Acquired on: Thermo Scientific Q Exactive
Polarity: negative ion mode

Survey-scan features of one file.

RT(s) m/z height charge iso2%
83 514.284 9.4e4 - -
83 88.040 6.0e4 - -
83 120.038 5.5e4 - -
84 191.859 3.0e5 - -
84 136.862 2.5e5 - -
84 191.857 1.7e5 - -
84 143.868 1.6e5 - -
84 138.860 1.3e5 - -
84 268.801 1.2e5 - -
84 145.864 5.9e4 - -
84 203.799 2.8e5 - -
84 175.840 2.4e5 - -
84 121.031 1.5e5 - -
84 221.852 1.5e5 - -
84 145.866 9.6e4 - -
84 266.804 9.5e4 - -
84 106.041 8.1e4 - -
84 83.001 7.1e4 - -
84 169.017 6.4e4 - -
84 166.994 5.5e4 - -
85 156.866 3.3e5 - -
85 151.874 2.5e5 - -
85 71.014 1.8e5 - -
85 841.579 9.0e4 - -
85 866.591 5.9e4 - -
85 816.575 5.6e4 - -
85 160.907 5.4e4 - -
85 162.031 5.0e4 - -
86 173.843 2.1e5 - -
86 366.250 1.5e5 - -
86 214.988 1.4e5 - -
86 219.855 1.3e5 - -
86 170.848 1.0e5 - -
86 170.911 8.5e4 - -
86 208.845 7.8e4 - -
86 187.861 7.7e4 - -
86 177.837 7.2e4 - -
86 162.773 6.7e4 - -
86 206.975 6.4e4 - -
86 120.987 5.1e4 - -
86 126.905 2.5e5 - -
86 186.925 2.4e5 - -
86 171.831 1.9e5 - -
86 333.091 1.7e5 - -
86 168.914 1.4e5 - -
86 194.956 1.2e5 - -
86 179.955 8.9e4 - -
86 180.860 8.4e4 - -
86 270.798 8.4e4 - -
86 158.863 8.1e4 - -
86 210.842 7.7e4 - -
86 97.965 6.6e4 - -
86 332.916 6.5e4 - -
86 178.859 5.8e4 - -
86 179.842 5.1e4 - -
86 864.575 5.1e4 - -
86 157.864 4.9e4 - -
86 216.985 4.7e4 - -
86 199.061 4.7e4 - -
86 155.083 4.5e4 - -
87 195.898 2.8e5 - -
87 330.919 1.5e5 - -
87 173.829 1.4e5 - -
87 427.169 1.4e5 - -
87 96.960 1.0e5 - -
87 188.035 8.3e4 - -
87 194.906 7.9e4 - -
87 154.934 7.7e4 - -
87 162.906 7.5e4 - -
87 347.153 6.9e4 - -
87 174.861 6.6e4 - -
87 319.056 6.4e4 - -
87 246.913 5.9e4 - -
87 261.098 5.1e4 - -
87 227.165 3.6e4 - -
87 152.884 1.5e5 - -
87 138.890 1.4e5 - -
87 192.049 1.3e5 - -
87 167.835 1.2e5 - -
87 276.978 7.3e4 - -
87 177.860 7.1e4 - -
87 170.829 7.0e4 - -
87 319.176 6.8e4 - -
87 208.935 6.8e4 - -
87 210.931 6.5e4 - -
87 234.802 6.3e4 - -
87 369.068 6.2e4 - -
87 258.921 5.4e4 - -
88 227.023 1.4e5 - -
88 152.937 9.8e4 - -
88 173.004 9.2e4 - -
88 226.996 5.4e4 - -
88 131.890 6.2e4 - -
88 132.954 4.1e4 - -
88 168.030 4.1e4 - -
89 130.996 3.1e5 - -
89 130.957 1.1e5 - -
89 129.893 5.7e4 - -
89 122.061 4.2e4 - -
90 254.939 8.6e4 - -
90 248.973 8.5e4 - -
90 125.061 5.0e4 - -
91 156.067 4.2e4 - -
91 217.108 3.7e4 - -
91 132.946 5.6e4 - -
91 199.954 5.1e4 - -
91 133.051 3.2e4 - -
92 132.886 1.5e5 - -
92 150.887 1.3e5 - -
92 177.092 4.5e4 - -
92 276.932 4.5e4 - -
92 127.874 4.4e4 - -
92 234.931 3.9e4 - -
92 200.951 3.6e4 - -
92 155.035 3.4e4 - -
93 140.994 1.0e5 - -
93 144.992 4.0e4 - -
93 130.944 3.6e4 - -
93 197.958 1.3e5 - -
93 139.998 3.2e4 - -
93 302.928 3.0e4 - -
94 146.867 2.0e5 - -
94 176.981 9.4e4 - -
94 329.923 3.8e4 - -
94 252.942 2.0e5 - -
94 250.019 7.9e4 - -
94 148.864 6.1e4 - -
94 816.531 6.1e4 - -
94 251.945 5.2e4 - -
94 185.928 4.4e4 - -
94 84.951 4.4e4 - -
94 138.056 4.2e4 - -
94 102.056 3.2e4 - -
95 144.870 1.9e5 - -
97 82.030 8.7e4 - -
97 158.090 3.0e4 - -
98 140.964 1.4e5 - -
98 86.997 2.9e4 - -
99 554.346 3.9e4 - -
100 156.963 3.9e4 - -
101 129.006 6.8e4 - -
102 242.961 3.6e4 - -
102 131.014 2.9e4 - -
104 278.938 4.1e4 - -
107 140.964 5.6e4 - -
108 93.021 2.9e4 - -
109 256.822 5.4e4 - -
110 269.838 3.8e4 - -
110 271.835 3.7e4 - -
110 259.816 3.2e5 - -
110 177.845 5.5e4 - -
110 258.819 4.9e4 - -
110 253.827 4.9e4 - -
110 301.826 4.2e4 - -
110 263.852 4.1e4 - -
110 261.813 3.9e4 - -
111 219.845 1.4e5 - -
111 221.842 8.9e4 - -
111 179.842 5.3e4 - -
111 299.829 3.9e4 - -
111 206.942 3.4e4 - -
111 85.974 3.4e4 - -
111 223.849 3.3e4 - -
111 186.104 2.8e5 - -
111 195.976 1.4e5 - -
111 193.979 1.0e5 - -
111 197.973 6.4e4 - -
111 116.004 5.8e4 - -
112 89.970 5.9e4 - -
112 519.348 4.4e4 - -
112 118.001 3.6e4 - -
112 346.260 2.9e4 - -
113 140.976 2.0e5 - -
113 142.973 1.9e5 - -
113 459.327 1.2e5 - -
113 215.051 9.5e4 - -
113 87.973 8.5e4 - -
113 144.970 6.7e4 - -
113 181.135 6.4e4 - -
113 142.925 4.0e4 - -
113 163.988 3.8e4 - -
113 137.061 3.3e4 - -
113 123.949 3.1e4 - -
113 202.958 2.9e4 - -
113 116.929 3.4e5 - -
113 299.202 2.2e5 - -
113 301.217 1.3e5 - -
113 118.918 1.1e5 - -
113 159.939 1.0e5 - -
113 200.961 8.6e4 - -
113 218.031 5.4e4 - -
113 219.028 4.4e4 - -
113 161.936 4.2e4 - -
113 204.942 3.9e4 - -
113 117.929 3.5e4 - -
113 97.965 3.4e4 - -
114 297.153 2.6e5 - -
114 176.961 2.2e5 - -
114 126.905 2.1e5 - -
114 281.249 2.0e5 - -
